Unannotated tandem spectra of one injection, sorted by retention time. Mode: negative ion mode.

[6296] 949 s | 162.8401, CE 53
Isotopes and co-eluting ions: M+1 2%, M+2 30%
<peaks>
162.8403 (100)
79.9048 (4)
99.9163 (4)
119.8980 (4)
</peaks>

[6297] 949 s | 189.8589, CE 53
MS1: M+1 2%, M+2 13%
<peaks>
61.9883 (100)
143.8662 (82)
161.8770 (65)
189.8602 (20)
112.0438 (17)
</peaks>

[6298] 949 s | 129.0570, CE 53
<peaks>
84.9436 (100)
116.4797 (56)
88.2708 (54)
64.3161 (52)
61.0752 (47)
50.5835 (43)
</peaks>

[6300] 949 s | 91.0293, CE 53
<peaks>
91.0298 (100)
87.7704 (28)
</peaks>

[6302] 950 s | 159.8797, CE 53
<peaks>
141.8696 (100)
131.9855 (63)
103.9908 (51)
117.0315 (46)
57.9757 (42)
58.9858 (34)
</peaks>

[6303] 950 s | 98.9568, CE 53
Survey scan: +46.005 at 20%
<peaks>
98.9570 (100)
81.9537 (38)
91.9749 (8)
97.0436 (7)
</peaks>

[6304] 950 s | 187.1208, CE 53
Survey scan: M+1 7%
<peaks>
145.0996 (100)
113.9513 (31)
111.1192 (28)
69.7720 (23)
52.8376 (21)
</peaks>

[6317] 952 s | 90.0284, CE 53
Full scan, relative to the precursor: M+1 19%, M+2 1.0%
<peaks>
90.0285 (100)
78.7045 (5)
75.8125 (5)
83.3819 (4)
67.4618 (4)
84.3330 (4)
71.9790 (4)
50.6176 (3)
</peaks>

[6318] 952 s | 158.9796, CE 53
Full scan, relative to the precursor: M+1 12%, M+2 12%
<peaks>
102.9900 (100)
130.9850 (77)
148.9219 (12)
104.9914 (12)
71.9747 (11)
</peaks>

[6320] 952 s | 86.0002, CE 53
<peaks>
86.0002 (100)
70.5615 (32)
72.8704 (27)
73.0670 (26)
64.3958 (23)
62.8505 (23)
61.8023 (22)
56.1976 (22)
</peaks>

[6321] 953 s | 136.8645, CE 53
<peaks>
93.0353 (100)
136.8635 (65)
115.9895 (28)
</peaks>

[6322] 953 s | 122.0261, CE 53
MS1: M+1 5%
<peaks>
122.0263 (100)
82.7177 (60)
88.3546 (53)
66.0354 (53)
72.9324 (52)
119.6082 (51)
</peaks>

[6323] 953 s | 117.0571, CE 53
<peaks>
99.9269 (100)
91.9747 (48)
73.0298 (43)
117.0567 (39)
51.9854 (24)
</peaks>

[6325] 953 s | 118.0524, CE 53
<peaks>
114.5867 (100)
55.5126 (85)
107.8395 (81)
57.8371 (81)
85.0546 (81)
70.3154 (79)
51.4191 (75)
</peaks>

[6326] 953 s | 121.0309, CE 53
<peaks>
121.0307 (100)
109.3667 (20)
53.3705 (17)
</peaks>

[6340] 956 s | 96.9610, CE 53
<peaks>
96.9611 (100)
79.9577 (31)
78.9593 (1)
91.9742 (1)
</peaks>

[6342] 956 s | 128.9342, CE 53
<peaks>
84.9440 (100)
108.6393 (78)
58.2537 (69)
</peaks>

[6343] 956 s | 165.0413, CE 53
<peaks>
75.0090 (100)
96.9610 (81)
142.9917 (40)
148.9019 (37)
67.0028 (33)
149.9128 (31)
</peaks>

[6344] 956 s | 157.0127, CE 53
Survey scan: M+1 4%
<peaks>
89.0251 (100)
127.4873 (25)
81.5067 (24)
79.8914 (24)
61.5010 (23)
83.4233 (20)
</peaks>

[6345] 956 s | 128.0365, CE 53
<peaks>
128.0368 (100)
117.1530 (78)
99.0470 (72)
65.9566 (65)
</peaks>

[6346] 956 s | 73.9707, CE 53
<peaks>
53.9494 (100)
</peaks>

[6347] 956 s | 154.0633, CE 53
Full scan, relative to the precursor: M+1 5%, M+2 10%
<peaks>
93.0469 (100)
128.7562 (40)
109.3027 (37)
66.6088 (37)
140.1923 (36)
87.1921 (36)
58.5862 (35)
</peaks>

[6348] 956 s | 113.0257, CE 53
<peaks>
68.9958 (100)
71.8110 (8)
51.3123 (7)
</peaks>

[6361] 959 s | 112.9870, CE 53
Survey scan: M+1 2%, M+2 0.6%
<peaks>
68.9957 (100)
112.9871 (7)
85.0297 (7)
91.4074 (7)
50.1340 (6)
87.5517 (6)
55.8444 (5)
</peaks>

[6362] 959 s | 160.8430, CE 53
<peaks>
160.8433 (100)
59.0137 (45)
73.0297 (44)
104.9876 (26)
132.9823 (21)
85.0302 (19)
73.0475 (18)
</peaks>

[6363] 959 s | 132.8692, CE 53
<peaks>
132.8692 (100)
130.6940 (13)
120.6258 (12)
60.9503 (12)
119.9202 (11)
52.1794 (10)
</peaks>

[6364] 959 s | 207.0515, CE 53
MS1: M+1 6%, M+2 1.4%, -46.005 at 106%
<peaks>
85.9647 (100)
61.9034 (91)
93.2756 (84)
52.0604 (81)
</peaks>

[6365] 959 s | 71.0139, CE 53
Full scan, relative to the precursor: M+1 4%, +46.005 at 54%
<peaks>
71.0139 (100)
</peaks>

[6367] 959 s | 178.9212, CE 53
<peaks>
156.9979 (100)
90.5526 (97)
62.2208 (83)
62.7852 (71)
</peaks>

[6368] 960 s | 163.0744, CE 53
<peaks>
100.0578 (100)
163.0746 (84)
94.9066 (47)
</peaks>

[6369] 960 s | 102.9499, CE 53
<peaks>
59.0137 (100)
73.0297 (37)
92.8902 (21)
52.9372 (20)
</peaks>

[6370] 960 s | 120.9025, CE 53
<peaks>
85.0235 (100)
68.7195 (97)
</peaks>

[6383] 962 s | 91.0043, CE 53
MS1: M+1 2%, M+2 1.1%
<peaks>
85.5057 (100)
69.9116 (99)
64.7853 (98)
</peaks>

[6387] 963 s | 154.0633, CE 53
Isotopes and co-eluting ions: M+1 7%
<peaks>
94.0498 (100)
138.0403 (52)
93.0467 (38)
94.0445 (30)
111.0773 (27)
81.0419 (27)
137.1399 (23)
82.0495 (23)
81.0462 (21)
128.0609 (19)
68.0336 (19)
50.9533 (17)
</peaks>

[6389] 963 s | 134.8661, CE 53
<peaks>
75.0090 (100)
134.8673 (48)
132.3667 (32)
56.2495 (31)
117.3723 (29)
68.5769 (29)
75.4609 (29)
86.1834 (28)
69.2258 (27)
50.4623 (26)
</peaks>

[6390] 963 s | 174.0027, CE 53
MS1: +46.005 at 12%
<peaks>
61.9882 (100)
91.9754 (46)
74.1379 (32)
71.1896 (31)
53.9033 (29)
61.7598 (28)
</peaks>

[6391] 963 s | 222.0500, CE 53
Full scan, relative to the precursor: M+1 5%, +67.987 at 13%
<peaks>
154.0633 (100)
93.0467 (54)
81.0459 (30)
137.0369 (24)
</peaks>

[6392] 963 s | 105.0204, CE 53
<peaks>
59.0134 (100)
51.2095 (93)
51.6232 (88)
</peaks>

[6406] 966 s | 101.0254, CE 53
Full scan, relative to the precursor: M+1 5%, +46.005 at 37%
<peaks>
59.0136 (100)
91.9723 (68)
73.0293 (59)
60.9048 (49)
</peaks>

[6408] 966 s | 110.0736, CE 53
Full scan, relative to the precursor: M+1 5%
<peaks>
110.0737 (100)
81.0463 (28)
80.0383 (28)
90.0704 (14)
61.9699 (11)
52.9821 (9)
</peaks>

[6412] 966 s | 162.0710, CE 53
<peaks>
99.0542 (100)
162.0720 (96)
100.0577 (55)
99.0600 (37)
125.8593 (30)
70.0240 (28)
85.0429 (25)
64.9626 (23)
66.8864 (20)
</peaks>

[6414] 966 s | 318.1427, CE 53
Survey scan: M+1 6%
<peaks>
154.0636 (100)
91.9746 (74)
288.3617 (74)
184.8660 (64)
144.0958 (58)
68.0347 (52)
52.0757 (46)
</peaks>

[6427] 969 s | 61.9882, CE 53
<peaks>
61.9883 (100)
</peaks>

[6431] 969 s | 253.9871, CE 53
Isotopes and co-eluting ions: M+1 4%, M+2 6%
<peaks>
209.9969 (100)
139.2364 (84)
205.9455 (81)
101.1962 (75)
88.5598 (75)
108.4195 (66)
50.6327 (65)
109.7246 (64)
141.4137 (64)
81.9535 (64)
</peaks>

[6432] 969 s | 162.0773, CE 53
<peaks>
99.0544 (100)
144.0475 (43)
99.0601 (37)
85.0977 (19)
100.0578 (17)
72.0344 (17)
</peaks>

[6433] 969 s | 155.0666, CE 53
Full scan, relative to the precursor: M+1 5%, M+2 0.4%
<peaks>
93.0466 (100)
139.0417 (33)
139.1512 (22)
67.0962 (21)
104.0212 (21)
</peaks>

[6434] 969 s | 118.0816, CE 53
<peaks>
118.0821 (100)
72.0092 (70)
74.0246 (62)
86.0462 (43)
96.9404 (40)
68.0293 (36)
</peaks>

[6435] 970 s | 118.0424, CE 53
<peaks>
74.0248 (100)
110.0798 (47)
111.1155 (46)
97.0402 (43)
</peaks>

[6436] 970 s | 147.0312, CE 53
<peaks>
87.0090 (100)
85.0301 (92)
105.0184 (68)
61.9882 (59)
50.9813 (41)
</peaks>

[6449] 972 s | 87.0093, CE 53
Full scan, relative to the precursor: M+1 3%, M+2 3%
<peaks>
87.0094 (100)
66.0193 (23)
81.8423 (22)
67.7432 (21)
59.6892 (20)
56.3544 (19)
65.3346 (19)
74.2944 (19)
</peaks>

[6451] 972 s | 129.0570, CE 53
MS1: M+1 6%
<peaks>
122.4229 (100)
99.9822 (97)
84.9437 (91)
94.1472 (90)
100.6081 (86)
84.6893 (84)
93.4386 (84)
84.4391 (79)
</peaks>

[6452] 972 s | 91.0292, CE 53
<peaks>
91.0295 (100)
81.3148 (29)
70.0331 (23)
</peaks>

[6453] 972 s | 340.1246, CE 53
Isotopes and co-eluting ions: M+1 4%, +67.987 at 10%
<peaks>
100.0574 (100)
93.0468 (98)
163.0748 (96)
154.0632 (81)
91.9725 (67)
308.8156 (59)
271.2954 (59)
68.9247 (41)
</peaks>

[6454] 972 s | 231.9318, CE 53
<peaks>
118.8130 (100)
72.1237 (83)
115.1326 (79)
72.6572 (70)
50.4446 (60)
</peaks>

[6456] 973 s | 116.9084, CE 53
<peaks>
99.9269 (100)
73.0297 (65)
71.0503 (40)
</peaks>

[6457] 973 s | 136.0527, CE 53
<peaks>
118.0429 (100)
55.7674 (44)
59.3068 (44)
61.5038 (43)
50.4526 (41)
</peaks>

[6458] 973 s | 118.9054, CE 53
<peaks>
83.7024 (100)
94.9665 (95)
90.0517 (94)
55.2160 (79)
54.1208 (75)
56.1695 (70)
</peaks>

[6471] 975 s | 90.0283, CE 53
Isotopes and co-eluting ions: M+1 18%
<peaks>
90.0285 (100)
56.9238 (5)
76.5545 (5)
65.5742 (4)
</peaks>

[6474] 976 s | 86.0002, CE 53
<peaks>
86.0003 (100)
79.7476 (50)
67.8778 (47)
78.1585 (42)
53.6432 (41)
54.3413 (37)
</peaks>

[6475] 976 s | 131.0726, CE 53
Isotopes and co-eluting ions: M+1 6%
<peaks>
120.8543 (100)
61.9748 (89)
116.3882 (87)
62.1440 (81)
61.5651 (80)
71.6316 (79)
64.4817 (76)
52.1793 (72)
</peaks>

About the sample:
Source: Rattus norvegicus
Mass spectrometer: Thermo Q Exactive Orbitrap
Preparation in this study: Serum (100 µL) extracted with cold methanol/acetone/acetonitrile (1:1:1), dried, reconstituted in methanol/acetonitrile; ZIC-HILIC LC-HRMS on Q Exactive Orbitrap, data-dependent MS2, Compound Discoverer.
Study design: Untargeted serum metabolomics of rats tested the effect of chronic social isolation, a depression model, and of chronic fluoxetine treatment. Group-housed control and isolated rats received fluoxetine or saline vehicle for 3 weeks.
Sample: time: 3 weeks treatment; material: serum; treatment: vehicle (saline); health: control (group housed)
Dataset: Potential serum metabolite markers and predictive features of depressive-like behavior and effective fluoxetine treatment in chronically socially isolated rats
